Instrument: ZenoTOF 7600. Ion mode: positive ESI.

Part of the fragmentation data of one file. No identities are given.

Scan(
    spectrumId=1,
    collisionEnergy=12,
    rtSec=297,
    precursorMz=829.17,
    msms=[
    (376.218, 10),
    (447.256, 11),
    (474.279, 6),
    (497.272, 10),
    (516.269, 6),
    (575.323, 8),
    (589.329, 10),
    (607.287, 5),
    (645.988, 6),
    (829.161, 100)
]
)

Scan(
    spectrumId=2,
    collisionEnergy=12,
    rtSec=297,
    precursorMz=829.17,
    msms=[
    (275.171, 8),
    (359.218, 7),
    (376.219, 16),
    (447.256, 15),
    (497.271, 15),
    (497.773, 12),
    (515.938, 16),
    (518.292, 12),
    (589.331, 16),
    (829.158, 100)
]
)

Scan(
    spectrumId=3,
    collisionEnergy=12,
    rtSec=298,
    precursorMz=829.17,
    msms=[
    (376.218, 7),
    (447.253, 6),
    (475.275, 5),
    (497.272, 7),
    (497.772, 6),
    (518.294, 7),
    (545.313, 4),
    (589.328, 6),
    (796.109, 6),
    (829.162, 100)
]
)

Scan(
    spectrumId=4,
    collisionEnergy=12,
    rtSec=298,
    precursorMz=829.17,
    msms=[
    (376.217, 11),
    (432.750, 10),
    (447.255, 12),
    (497.275, 13),
    (497.775, 9),
    (518.294, 10),
    (545.316, 8),
    (589.330, 11),
    (826.655, 27),
    (829.159, 100)
]
)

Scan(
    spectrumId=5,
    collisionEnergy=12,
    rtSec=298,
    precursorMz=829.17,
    msms=[
    (359.215, 11),
    (376.218, 19),
    (432.752, 10),
    (447.254, 13),
    (497.274, 18),
    (497.773, 12),
    (516.272, 13),
    (545.315, 10),
    (589.334, 15),
    (829.158, 100)
]
)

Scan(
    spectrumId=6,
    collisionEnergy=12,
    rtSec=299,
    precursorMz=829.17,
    msms=[
    (275.170, 9),
    (376.218, 17),
    (432.750, 9),
    (447.257, 14),
    (497.271, 16),
    (515.938, 11),
    (516.273, 8),
    (518.294, 15),
    (589.332, 18),
    (829.161, 100)
]
)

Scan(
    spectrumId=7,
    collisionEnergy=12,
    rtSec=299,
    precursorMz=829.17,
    msms=[
    (314.195, 7),
    (376.219, 15),
    (432.748, 7),
    (447.258, 10),
    (497.272, 15),
    (518.293, 12),
    (575.317, 8),
    (589.326, 8),
    (646.319, 9),
    (829.159, 100)
]
)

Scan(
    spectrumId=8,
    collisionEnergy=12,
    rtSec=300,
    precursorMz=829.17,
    msms=[
    (376.218, 85),
    (432.756, 45),
    (447.255, 92),
    (474.276, 48),
    (497.275, 100),
    (497.772, 59),
    (515.937, 81),
    (516.271, 47),
    (589.330, 57),
    (607.542, 48)
]
)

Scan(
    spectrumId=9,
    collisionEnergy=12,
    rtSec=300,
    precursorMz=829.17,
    msms=[
    (376.216, 13),
    (447.256, 9),
    (497.272, 23),
    (497.773, 8),
    (518.293, 11),
    (575.824, 10),
    (589.329, 13),
    (607.551, 16),
    (819.796, 9),
    (829.164, 100)
]
)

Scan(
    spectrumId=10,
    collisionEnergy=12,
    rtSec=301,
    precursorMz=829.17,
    msms=[
    (376.220, 10),
    (447.253, 9),
    (497.272, 8),
    (515.937, 7),
    (518.291, 7),
    (545.316, 7),
    (575.322, 6),
    (589.332, 7),
    (737.738, 7),
    (829.160, 100)
]
)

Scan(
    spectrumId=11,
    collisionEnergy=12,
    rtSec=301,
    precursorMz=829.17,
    msms=[
    (376.219, 11),
    (432.752, 8),
    (447.258, 10),
    (497.273, 9),
    (516.270, 7),
    (518.293, 7),
    (545.311, 9),
    (589.328, 7),
    (774.902, 7),
    (829.162, 100)
]
)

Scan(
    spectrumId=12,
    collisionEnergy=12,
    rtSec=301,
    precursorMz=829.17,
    msms=[
    (376.219, 8),
    (432.751, 5),
    (447.258, 9),
    (497.273, 9),
    (515.936, 6),
    (516.269, 6),
    (545.318, 8),
    (589.329, 8),
    (607.541, 5),
    (829.161, 100)
]
)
